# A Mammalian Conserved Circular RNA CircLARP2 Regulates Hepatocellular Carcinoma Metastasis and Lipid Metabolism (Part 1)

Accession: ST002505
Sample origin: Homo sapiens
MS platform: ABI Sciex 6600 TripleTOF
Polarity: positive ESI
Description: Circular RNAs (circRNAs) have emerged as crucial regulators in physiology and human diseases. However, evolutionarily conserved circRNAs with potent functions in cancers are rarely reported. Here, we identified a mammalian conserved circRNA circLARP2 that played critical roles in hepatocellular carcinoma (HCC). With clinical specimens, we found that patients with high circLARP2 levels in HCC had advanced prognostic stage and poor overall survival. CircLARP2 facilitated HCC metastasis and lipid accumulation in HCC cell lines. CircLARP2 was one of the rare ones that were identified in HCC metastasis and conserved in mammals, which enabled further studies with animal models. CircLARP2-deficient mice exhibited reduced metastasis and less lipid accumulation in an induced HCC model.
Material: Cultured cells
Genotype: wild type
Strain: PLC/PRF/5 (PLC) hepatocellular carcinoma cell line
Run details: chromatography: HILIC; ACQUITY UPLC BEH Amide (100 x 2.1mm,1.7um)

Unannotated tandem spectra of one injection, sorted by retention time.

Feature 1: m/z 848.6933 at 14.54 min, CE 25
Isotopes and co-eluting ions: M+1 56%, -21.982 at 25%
strong (>30%): 848.6920
weak (<5%): 184.0733

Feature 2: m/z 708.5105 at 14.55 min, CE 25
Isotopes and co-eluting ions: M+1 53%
strong (>30%): 495.2650 551.3272 607.3899 663.4524
medium (5-30%): 184.0728 185.0764 264.2677 265.2722 409.3293 411.3464 422.3290 439.2008 645.6356 646.6414
weak (<5%): 79.9189 81.0704 88.1121 119.0237 124.0470 191.0993 262.2515 263.2579 278.2845 279.2862 300.8751 368.7301 369.3502 404.3184 627.6203

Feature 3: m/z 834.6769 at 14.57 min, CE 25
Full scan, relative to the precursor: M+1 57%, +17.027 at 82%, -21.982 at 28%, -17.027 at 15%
strong (>30%): 834.6772
medium (5-30%): 184.0730
weak (<5%): 120.9661 146.9816 164.0080 185.0761 186.0774 278.2829 292.2990 306.3145 654.6404 693.6096 747.4894 791.5889

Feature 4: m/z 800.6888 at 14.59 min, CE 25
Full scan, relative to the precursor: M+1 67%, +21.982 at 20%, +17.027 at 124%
strong (>30%): 184.0728
medium (5-30%): 800.6835
weak (<5%): 86.0968

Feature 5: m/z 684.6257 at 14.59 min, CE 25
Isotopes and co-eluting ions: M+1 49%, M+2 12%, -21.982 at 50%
strong (>30%): 684.6248

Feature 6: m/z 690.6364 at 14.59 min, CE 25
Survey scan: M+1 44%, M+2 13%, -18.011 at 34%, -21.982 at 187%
strong (>30%): 690.6355
weak (<5%): 184.0732

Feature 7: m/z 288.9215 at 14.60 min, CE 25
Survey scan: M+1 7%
strong (>30%): 90.9769 220.9340

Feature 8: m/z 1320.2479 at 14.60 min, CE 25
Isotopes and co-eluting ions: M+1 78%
strong (>30%): 658.6094 684.6250

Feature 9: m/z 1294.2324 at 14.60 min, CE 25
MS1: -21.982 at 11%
strong (>30%): 658.6093

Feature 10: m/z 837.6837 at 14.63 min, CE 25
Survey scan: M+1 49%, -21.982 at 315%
strong (>30%): 654.6144 778.6063 837.6910
medium (5-30%): 86.0956 146.9815
weak (<5%): 184.0729 614.6219

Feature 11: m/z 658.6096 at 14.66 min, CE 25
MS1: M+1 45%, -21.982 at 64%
strong (>30%): 658.6086

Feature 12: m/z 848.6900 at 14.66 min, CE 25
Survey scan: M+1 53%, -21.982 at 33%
strong (>30%): 848.6918
weak (<5%): 184.0730

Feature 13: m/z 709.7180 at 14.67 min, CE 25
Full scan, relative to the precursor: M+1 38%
strong (>30%): 250.2517 264.2680 495.2632 496.2684 552.3312 608.3933 618.6151 664.4559
medium (5-30%): 121.0484 146.9811 184.0737 252.2666 282.2796 301.8533 411.3475 551.3268 563.5319 574.2414 600.6105 607.3858 608.2915 609.3950 656.2951

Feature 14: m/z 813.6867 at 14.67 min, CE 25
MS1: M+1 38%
strong (>30%): 184.0729
weak (<5%): 86.0968 207.9980 264.2682

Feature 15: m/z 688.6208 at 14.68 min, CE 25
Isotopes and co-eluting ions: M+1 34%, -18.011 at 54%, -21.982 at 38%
strong (>30%): 688.6200
weak (<5%): 133.0856

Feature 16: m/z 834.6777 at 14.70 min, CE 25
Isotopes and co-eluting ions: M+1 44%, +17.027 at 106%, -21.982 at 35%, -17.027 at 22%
strong (>30%): 834.6773
medium (5-30%): 184.0729
weak (<5%): 86.0967 120.9660 146.9817 164.0080 185.0762 186.0774 264.2697 463.2200 747.4886 791.5883

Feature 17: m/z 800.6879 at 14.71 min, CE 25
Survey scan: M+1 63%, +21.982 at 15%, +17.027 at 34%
strong (>30%): 184.0728
medium (5-30%): 800.6877
weak (<5%): 86.0968

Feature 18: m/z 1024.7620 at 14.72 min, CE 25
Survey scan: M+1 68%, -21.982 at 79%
strong (>30%): 1024.7601
weak (<5%): 862.7081

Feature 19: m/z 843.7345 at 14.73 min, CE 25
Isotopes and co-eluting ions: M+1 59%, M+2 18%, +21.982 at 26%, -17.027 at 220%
strong (>30%): 184.0728
weak (<5%): 86.0967 185.0764

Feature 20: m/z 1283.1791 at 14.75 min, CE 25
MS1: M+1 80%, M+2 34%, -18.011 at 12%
strong (>30%): 658.6094
medium (5-30%): 647.5554
weak (<5%): 146.9813

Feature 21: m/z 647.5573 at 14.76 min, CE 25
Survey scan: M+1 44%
strong (>30%): 647.5570

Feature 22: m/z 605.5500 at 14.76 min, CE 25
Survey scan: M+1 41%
strong (>30%): 605.5462
weak (<5%): 81.0701 83.0858 95.0858

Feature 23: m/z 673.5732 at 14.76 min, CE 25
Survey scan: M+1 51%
strong (>30%): 673.5682
weak (<5%): 313.2724 605.5400

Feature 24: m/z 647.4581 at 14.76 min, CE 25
strong (>30%): 647.5569

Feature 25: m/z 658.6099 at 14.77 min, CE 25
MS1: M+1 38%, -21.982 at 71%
strong (>30%): 658.6089
weak (<5%): 133.0860

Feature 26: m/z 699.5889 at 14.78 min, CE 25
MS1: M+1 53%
strong (>30%): 699.5879
weak (<5%): 339.2894

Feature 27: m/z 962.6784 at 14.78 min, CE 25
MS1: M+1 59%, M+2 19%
strong (>30%): 146.9815 711.6246 835.6168 894.6898
medium (5-30%): 86.0968 689.6433
weak (<5%): 184.0728 467.2542 779.7090

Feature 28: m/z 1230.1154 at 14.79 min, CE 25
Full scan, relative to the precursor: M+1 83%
strong (>30%): 605.5468 647.5571

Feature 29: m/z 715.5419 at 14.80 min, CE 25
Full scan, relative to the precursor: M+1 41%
strong (>30%): 647.5570
medium (5-30%): 90.9769 363.2861 715.5339

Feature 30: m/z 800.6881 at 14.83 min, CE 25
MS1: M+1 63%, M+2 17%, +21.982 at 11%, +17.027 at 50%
strong (>30%): 184.0729
weak (<5%): 86.0968 732.5146 800.6861

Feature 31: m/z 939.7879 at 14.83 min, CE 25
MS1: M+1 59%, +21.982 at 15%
strong (>30%): 184.0729
weak (<5%): 86.0968 124.9998

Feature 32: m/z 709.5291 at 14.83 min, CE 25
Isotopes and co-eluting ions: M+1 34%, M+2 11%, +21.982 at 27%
strong (>30%): 341.2364 663.5226
medium (5-30%): 323.2253 359.2462 364.2532 379.2482 383.2848 397.2603 495.2645 496.2682 551.3252 552.3299 608.3923 664.4561
weak (<5%): 95.0856 146.9811 184.0730 264.2690 265.2710 351.2570 369.2678 382.2588 401.2867 607.3904 607.4920 704.5468

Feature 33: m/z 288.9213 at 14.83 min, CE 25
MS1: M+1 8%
strong (>30%): 90.9769 220.9341
weak (<5%): 288.9218

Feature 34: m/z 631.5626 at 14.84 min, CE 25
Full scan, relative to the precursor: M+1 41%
strong (>30%): 631.5610
weak (<5%): 95.0856 252.2688 262.2531 263.2544 264.2679 265.2717 282.2779 613.6113

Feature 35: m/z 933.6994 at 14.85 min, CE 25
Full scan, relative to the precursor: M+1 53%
strong (>30%): 682.6461 806.6382 865.7111
medium (5-30%): 86.0968 146.9814 184.0731 274.0303 292.0403 933.6937
weak (<5%): 104.1070 301.8524 652.6342 830.5891

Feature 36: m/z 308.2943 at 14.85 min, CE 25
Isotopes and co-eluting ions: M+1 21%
strong (>30%): 308.2940
weak (<5%): 90.9768 273.1326 290.2105 290.2461 291.1943

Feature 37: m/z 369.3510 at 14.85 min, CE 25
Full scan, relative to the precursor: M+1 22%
strong (>30%): 369.3461
medium (5-30%): 81.0703 83.0859 85.1016 95.0858 97.1015 109.1013 123.1166 135.1168 147.1166 149.1322 161.1322 175.1480 189.1632
weak (<5%): 107.0855 111.1170 121.1012 125.1326 133.1015 137.1324 151.1476 163.1480 193.1949 201.1640 203.1793 205.1963 215.1796 217.1950 219.2110 229.1951 243.2101 257.2261 259.2420 273.2576 287.2737 327.0787

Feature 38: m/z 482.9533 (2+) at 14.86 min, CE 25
strong (>30%): 140.1430 482.9529 825.7620 826.7651
weak (<5%): 141.1466 413.3853 426.3923 783.7151

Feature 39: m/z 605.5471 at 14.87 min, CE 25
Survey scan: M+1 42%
strong (>30%): 605.5465
weak (<5%): 81.0701 83.0858 85.1013 95.0859 97.1013 109.1014 264.2678

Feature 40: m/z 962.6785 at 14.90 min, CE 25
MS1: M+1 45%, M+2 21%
strong (>30%): 146.9814 711.6245 779.7058 835.6172 894.6898
medium (5-30%): 86.0967 184.0733 646.4577 647.4594 649.4741 689.6428 778.7053 903.7031
weak (<5%): 523.4652 621.4453 648.4674 705.5332 706.5355 708.5533
